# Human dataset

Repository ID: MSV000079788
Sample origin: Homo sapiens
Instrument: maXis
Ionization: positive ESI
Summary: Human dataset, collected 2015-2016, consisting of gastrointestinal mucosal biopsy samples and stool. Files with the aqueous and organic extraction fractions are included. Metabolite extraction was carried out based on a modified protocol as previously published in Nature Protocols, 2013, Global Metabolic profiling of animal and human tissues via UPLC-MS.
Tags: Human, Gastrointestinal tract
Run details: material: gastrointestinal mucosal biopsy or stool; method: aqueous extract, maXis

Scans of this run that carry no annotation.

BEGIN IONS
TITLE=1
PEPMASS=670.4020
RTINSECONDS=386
102.0674 46
124.0799 47
133.0856 100
144.0756 40
146.0926 33
155.0986 18
166.0879 20
177.1116 61
188.1020 12
221.1364 17
END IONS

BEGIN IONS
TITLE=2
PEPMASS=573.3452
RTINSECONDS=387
102.0676 68
124.0804 51
133.0855 100
144.0765 21
146.0930 31
152.0586 18
166.0886 26
177.1107 67
196.0832 18
221.1365 21
END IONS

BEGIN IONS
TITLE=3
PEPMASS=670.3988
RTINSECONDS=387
102.0679 32
124.0804 43
133.0856 100
144.0755 36
146.0927 40
155.0977 15
166.0883 29
168.1066 18
177.1117 57
221.1364 15
END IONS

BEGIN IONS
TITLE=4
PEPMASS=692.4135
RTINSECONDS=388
102.0681 42
124.0802 46
133.0856 100
144.0752 37
146.0932 41
166.0884 35
168.1042 22
177.1112 73
188.1021 31
221.1357 21
END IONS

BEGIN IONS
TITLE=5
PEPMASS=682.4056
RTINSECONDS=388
102.0677 35
124.0801 39
133.0858 100
144.0760 41
146.0926 39
155.0982 15
166.0891 22
168.1065 16
177.1115 76
188.1013 17
END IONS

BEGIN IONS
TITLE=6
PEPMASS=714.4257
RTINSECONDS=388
102.0670 35
124.0803 40
133.0854 100
144.0764 34
146.0935 30
155.0975 21
166.0891 33
168.1055 16
177.1109 52
188.1008 24
END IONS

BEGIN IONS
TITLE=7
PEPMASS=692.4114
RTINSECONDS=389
102.0676 46
124.0792 40
133.0861 100
144.0762 42
146.0940 31
166.0880 38
168.1055 21
177.1115 76
188.1016 23
221.1389 24
END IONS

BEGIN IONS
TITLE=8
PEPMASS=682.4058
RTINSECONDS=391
102.0671 78
124.0797 71
133.0854 100
144.0769 50
146.0935 35
155.0983 37
166.0895 57
177.1115 93
188.1024 32
232.1293 27
END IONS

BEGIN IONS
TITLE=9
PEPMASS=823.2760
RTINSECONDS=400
110.0712 63
120.0800 35
129.1019 100
130.0643 44
136.0755 56
159.0903 84
183.1483 25
812.4266 35
812.7676 62
813.0956 24
END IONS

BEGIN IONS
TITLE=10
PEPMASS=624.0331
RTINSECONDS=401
393.9697 3
455.9849 2
475.9927 4
477.9874 5
540.0049 13
541.0080 2
558.0140 4
622.0283 100
624.0313 2
END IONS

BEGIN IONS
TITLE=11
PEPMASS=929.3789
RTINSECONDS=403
110.0719 42
120.0799 26
129.1024 100
130.0638 22
136.0756 32
159.0911 49
185.0908 22
201.1225 29
213.0871 26
270.1461 28
END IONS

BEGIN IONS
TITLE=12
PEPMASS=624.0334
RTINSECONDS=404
331.9523 2
393.9695 3
455.9847 2
475.9918 2
477.9883 5
540.0052 12
558.0143 4
622.0280 100
624.0287 3
END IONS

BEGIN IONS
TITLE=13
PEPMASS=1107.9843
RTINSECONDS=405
110.0718 40
120.0820 47
129.1019 100
136.0756 57
159.0907 46
183.1476 40
227.1031 45
812.4391 41
812.7413 38
813.0934 34
END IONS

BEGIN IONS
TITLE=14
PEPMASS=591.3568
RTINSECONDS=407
102.0674 45
124.0816 53
133.0857 100
144.0742 30
166.0932 29
177.1100 56
210.1129 28
221.1375 22
435.2253 25
488.5296 22
END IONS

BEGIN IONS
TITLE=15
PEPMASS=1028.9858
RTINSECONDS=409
110.0712 65
120.0800 100
129.1026 91
130.0629 56
136.0744 40
159.0902 72
207.1097 39
213.0843 58
254.1122 40
812.7599 50
END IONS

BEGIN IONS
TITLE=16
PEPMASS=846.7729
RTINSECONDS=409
110.0714 65
120.0809 77
129.1022 100
130.0647 40
136.0757 87
159.0908 62
166.0839 29
213.0864 29
237.1318 41
813.0971 29
END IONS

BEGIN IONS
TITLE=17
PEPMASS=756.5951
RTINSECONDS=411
110.0724 100
120.0805 71
129.1024 92
136.0751 73
159.0900 37
166.0604 33
171.1108 35
209.1014 30
226.1520 31
237.1315 49
END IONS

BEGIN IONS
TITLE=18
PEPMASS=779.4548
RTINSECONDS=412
110.0722 61
120.0810 66
129.1018 100
130.0632 31
130.1021 31
132.0825 29
136.0751 54
159.0901 57
237.1273 33
500.2493 32
END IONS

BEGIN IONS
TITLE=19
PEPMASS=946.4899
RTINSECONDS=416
104.0529 32
110.0727 50
120.0787 78
129.1015 100
136.0748 56
159.0917 45
185.0899 26
213.0840 35
213.1595 26
247.1051 29
END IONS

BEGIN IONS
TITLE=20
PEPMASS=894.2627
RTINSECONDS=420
110.0722 61
120.0801 92
129.1021 100
136.0754 51
185.1666 31
187.1383 34
201.1215 36
226.1182 32
265.1129 36
447.2516 32
END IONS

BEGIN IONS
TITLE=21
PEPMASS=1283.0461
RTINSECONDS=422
120.0807 46
129.1004 30
201.0860 32
215.1395 37
229.0813 34
244.0931 100
246.1070 48
357.1401 62
470.2196 36
571.2639 38
END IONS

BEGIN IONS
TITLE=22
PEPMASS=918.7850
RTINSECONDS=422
110.0726 61
120.0803 62
129.1019 100
136.0739 55
159.0901 64
200.1379 31
217.1338 32
235.1060 69
247.1080 32
726.4092 36
END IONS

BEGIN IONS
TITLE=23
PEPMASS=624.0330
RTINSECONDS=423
393.9684 3
455.9855 3
475.9919 3
477.9878 6
540.0046 14
558.0156 5
622.0280 100
624.0329 2
END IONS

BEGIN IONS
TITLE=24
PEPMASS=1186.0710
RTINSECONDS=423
120.0820 36
136.0750 49
172.0713 26
216.0968 55
242.1474 27
244.0910 100
246.1045 35
357.1422 63
407.1520 35
571.2668 52
END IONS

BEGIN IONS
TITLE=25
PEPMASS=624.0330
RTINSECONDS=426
331.9531 2
393.9695 5
413.9745 3
455.9836 3
475.9932 4
477.9879 6
540.0049 14
558.0149 5
622.0287 100
624.0303 3
END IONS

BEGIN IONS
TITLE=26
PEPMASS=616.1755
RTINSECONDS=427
102.0690 1
133.0830 3
498.1478 4
499.1541 2
555.1660 5
557.1617 43
558.1627 15
559.1652 5
614.1785 7
616.1743 100
END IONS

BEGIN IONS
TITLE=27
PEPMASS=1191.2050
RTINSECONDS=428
120.0807 33
133.0596 30
136.0751 30
187.1470 28
228.1316 37
229.0798 35
244.0903 100
357.1371 65
357.1743 59
470.2220 31
END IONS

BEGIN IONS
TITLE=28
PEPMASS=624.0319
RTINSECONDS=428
393.9705 3
413.9747 3
415.9691 3
455.9870 3
475.9912 3
477.9876 6
540.0043 13
558.0145 4
622.0284 100
624.0302 3
END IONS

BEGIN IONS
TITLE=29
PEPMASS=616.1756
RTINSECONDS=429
498.1465 4
499.1532 1
543.1445 1
555.1671 3
556.1697 2
557.1621 44
558.1656 16
559.1685 3
614.1783 7
616.1755 100
END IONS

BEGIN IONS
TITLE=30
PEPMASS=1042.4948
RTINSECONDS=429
110.0707 46
120.0796 72
136.0758 78
191.1034 64
201.1214 50
229.0826 55
244.0925 100
265.1160 46
357.1439 88
616.1762 94
END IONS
